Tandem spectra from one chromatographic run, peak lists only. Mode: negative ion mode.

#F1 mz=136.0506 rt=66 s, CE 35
Ion m/z,I(rel)
136.051,100
118.040,45
65.013,42
106.040,30
96.032,30
65.997,24
95.975,20
69.047,19
125.954,17

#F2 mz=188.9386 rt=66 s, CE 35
Ion m/z,I(rel)
188.939,100
56.995,96
59.984,16
147.067,11
106.040,9
162.960,5
120.056,5
162.067,4
148.051,4
82.040,4
65.013,4
107.024,2

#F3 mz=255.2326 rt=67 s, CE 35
Ion m/z,I(rel)
255.233,100

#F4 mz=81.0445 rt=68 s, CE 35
Ion m/z,I(rel)
81.045,100
65.013,18
64.018,5

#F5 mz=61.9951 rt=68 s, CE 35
Ion m/z,I(rel)
61.987,100
61.995,50
60.992,1

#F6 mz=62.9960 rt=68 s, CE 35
Ion m/z,I(rel)
62.996,100
60.992,1

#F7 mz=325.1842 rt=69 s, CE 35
Ion m/z,I(rel)
325.184,100
183.012,16
184.019,3
216.009,1
273.984,1
197.028,1
163.097,1

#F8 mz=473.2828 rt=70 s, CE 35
Ion m/z,I(rel)
473.283,100
205.159,8
457.252,3
227.040,1
267.115,1
60.920,1
89.957,1
63.001,1
416.841,1
154.070,1
114.057,1
183.793,1
227.054,1
225.777,1
191.960,1
169.142,1

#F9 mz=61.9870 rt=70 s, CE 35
Ion m/z,I(rel)
61.987,100
61.995,50
60.992,1

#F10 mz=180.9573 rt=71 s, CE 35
Ion m/z,I(rel)
74.993,100
140.965,42
158.975,14
95.975,8
61.987,5
180.958,4
78.958,4
80.916,3
74.903,3
90.008,2
110.897,2
66.048,2
59.996,2

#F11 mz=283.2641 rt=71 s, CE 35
Ion m/z,I(rel)
283.264,100

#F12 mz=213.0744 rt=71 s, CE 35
Ion m/z,I(rel)
213.078,100
64.969,21
149.116,11
63.961,10
147.100,8
142.004,5
141.001,3
92.049,3
93.053,3
136.043,3
157.015,2
156.012,2
65.968,2
137.046,1
148.112,1
66.965,1
146.097,1
93.033,1

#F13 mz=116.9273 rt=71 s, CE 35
Ion m/z,I(rel)
116.927,100
99.925,20
90.009,1
73.028,1

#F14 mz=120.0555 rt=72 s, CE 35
Ion m/z,I(rel)
120.056,100
65.013,3
79.029,3
105.032,2
61.987,2
65.997,2
84.044,1
63.996,1
93.045,1

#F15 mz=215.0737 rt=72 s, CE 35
Ion m/z,I(rel)
215.074,100
66.965,22
149.116,12
65.957,11
147.100,9
144.008,5
144.000,5
142.996,4
93.053,4
138.039,3
92.049,3
159.011,2
171.019,1
139.042,1
158.007,1
64.969,1
172.003,1
114.935,1
93.033,1

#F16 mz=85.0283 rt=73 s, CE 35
Ion m/z,I(rel)
85.028,100
65.048,7

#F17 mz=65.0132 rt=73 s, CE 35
Ion m/z,I(rel)
65.013,100
64.005,2
64.969,1

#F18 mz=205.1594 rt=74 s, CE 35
Ion m/z,I(rel)
205.159,100
56.995,7
166.054,4
59.984,2
189.128,1
72.969,1

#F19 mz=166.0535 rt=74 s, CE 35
Ion m/z,I(rel)
166.054,100
79.956,47
80.964,4

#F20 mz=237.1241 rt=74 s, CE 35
Ion m/z,I(rel)
237.124,100
193.134,7
218.944,2
218.931,1
210.078,1
90.932,1
75.015,1
108.914,1
138.003,1
54.953,1
135.851,1

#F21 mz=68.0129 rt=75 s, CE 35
Ion m/z,I(rel)
68.013,100
50.002,35
65.997,2

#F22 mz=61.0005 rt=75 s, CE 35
Ion m/z,I(rel)
60.992,100

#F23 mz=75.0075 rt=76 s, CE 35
Ion m/z,I(rel)
75.008,100
59.966,15
72.992,4
57.519,3

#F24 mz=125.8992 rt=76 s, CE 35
Ion m/z,I(rel)
125.899,100
68.242,5
82.195,5
72.143,5
56.516,5
69.412,4
63.552,4

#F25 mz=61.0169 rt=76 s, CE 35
Ion m/z,I(rel)
60.992,100

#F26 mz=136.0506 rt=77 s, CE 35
Ion m/z,I(rel)
136.051,100
118.040,45
96.032,39
81.045,28
63.961,27
65.013,26
106.040,26
65.997,26
109.040,23
95.024,20
67.029,18
106.928,15
63.902,15
52.902,15
59.951,14

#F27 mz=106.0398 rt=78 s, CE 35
Ion m/z,I(rel)
106.040,100
65.013,15
64.018,10
50.932,1

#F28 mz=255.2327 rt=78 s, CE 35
Ion m/z,I(rel)
255.233,100

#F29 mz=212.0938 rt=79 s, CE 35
Ion m/z,I(rel)
64.969,100
148.112,59
63.961,44
141.001,37
146.097,35
92.049,28
136.043,21
156.012,19
93.033,4
134.027,3
91.980,3

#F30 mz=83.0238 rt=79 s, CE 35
Ion m/z,I(rel)
83.024,100
56.000,1

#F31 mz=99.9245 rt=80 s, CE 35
Ion m/z,I(rel)
99.925,100
58.029,8
74.945,1
65.906,1
81.871,1
52.052,1

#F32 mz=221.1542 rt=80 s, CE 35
Ion m/z,I(rel)
221.154,100
56.995,2
164.083,1
127.075,1
207.139,1
114.937,1
72.969,1
121.029,1
75.086,1
162.064,1
59.984,1
66.073,1

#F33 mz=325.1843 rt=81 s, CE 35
Ion m/z,I(rel)
325.184,100
183.012,15
184.019,2
216.009,1
212.108,1
170.003,1
198.035,1
197.027,1

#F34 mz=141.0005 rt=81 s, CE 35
Ion m/z,I(rel)
74.993,100
63.961,41
141.001,28
97.930,9
93.034,8
71.911,6
75.077,5
85.972,5
81.993,5

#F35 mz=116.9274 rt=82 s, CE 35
Ion m/z,I(rel)
116.927,100
99.925,22

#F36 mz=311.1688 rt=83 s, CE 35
Ion m/z,I(rel)
311.169,100
183.011,15
188.939,5
204.913,4
206.949,3
184.020,3
166.054,2
56.995,1
216.009,1
197.027,1
250.940,1
170.003,1
198.035,1
79.956,1
225.059,1
227.020,1

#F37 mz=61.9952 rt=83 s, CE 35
Ion m/z,I(rel)
61.987,100
61.995,49
60.992,1

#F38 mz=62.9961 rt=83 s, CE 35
Ion m/z,I(rel)
62.996,100

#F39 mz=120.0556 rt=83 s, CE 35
Ion m/z,I(rel)
120.056,100
79.029,5
65.013,3
61.987,2
105.032,2
65.997,2
92.024,2
79.956,1
106.040,1
50.969,1
97.956,1

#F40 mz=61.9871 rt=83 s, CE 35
Ion m/z,I(rel)
61.987,100
61.995,52
60.992,1

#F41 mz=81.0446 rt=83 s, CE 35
Ion m/z,I(rel)
81.045,100
65.013,19
64.018,5

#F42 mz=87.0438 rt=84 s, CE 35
Ion m/z,I(rel)
87.044,100
57.793,3
52.069,3
50.060,3
61.801,3

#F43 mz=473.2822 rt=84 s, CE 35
Ion m/z,I(rel)
473.283,100
205.159,7
457.251,3
311.168,1
238.804,1
166.053,1
221.096,1
226.041,1
218.821,1
101.030,1
96.073,1

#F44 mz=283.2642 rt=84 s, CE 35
Ion m/z,I(rel)
283.264,100

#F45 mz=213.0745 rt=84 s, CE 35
Ion m/z,I(rel)
213.078,100
64.969,21
149.116,12
63.961,10
147.100,8
142.004,5
141.001,4
93.053,4
92.049,3
136.043,3
157.015,2
137.046,1
65.968,1
156.012,1
148.112,1
66.965,1
146.097,1
93.033,1
142.997,1

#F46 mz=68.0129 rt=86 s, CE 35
Ion m/z,I(rel)
68.013,100
50.002,40
65.997,3
66.042,1
61.042,1

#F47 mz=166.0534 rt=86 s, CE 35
Ion m/z,I(rel)
166.054,100
79.956,48
80.964,4

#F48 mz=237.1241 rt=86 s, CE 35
Ion m/z,I(rel)
237.124,100
193.134,6
220.819,2
150.128,1
196.901,1
210.078,1
156.908,1
137.071,1
72.006,1
207.007,1
134.002,1
113.987,1
82.098,1
183.068,1
68.999,1
76.072,1

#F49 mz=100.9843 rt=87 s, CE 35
Ion m/z,I(rel)
74.993,100
56.995,89
58.029,87
84.950,41
78.993,36
60.992,35
91.907,35
71.068,33
96.075,32
78.974,31
73.949,29
79.074,29

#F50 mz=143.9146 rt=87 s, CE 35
Ion m/z,I(rel)
99.925,100
143.915,12

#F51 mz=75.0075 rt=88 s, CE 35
Ion m/z,I(rel)
75.008,100
59.966,17
72.992,5
68.893,4

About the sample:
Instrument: Q Exactive
Material: standard mix of compounds in water
Method: HILIC negative mode DDA
Run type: standard
This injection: chromatography: HILIC; SeQuant ZIC- pHILIC (150 x 2.1mm,5um); sample source: Standards
Dataset: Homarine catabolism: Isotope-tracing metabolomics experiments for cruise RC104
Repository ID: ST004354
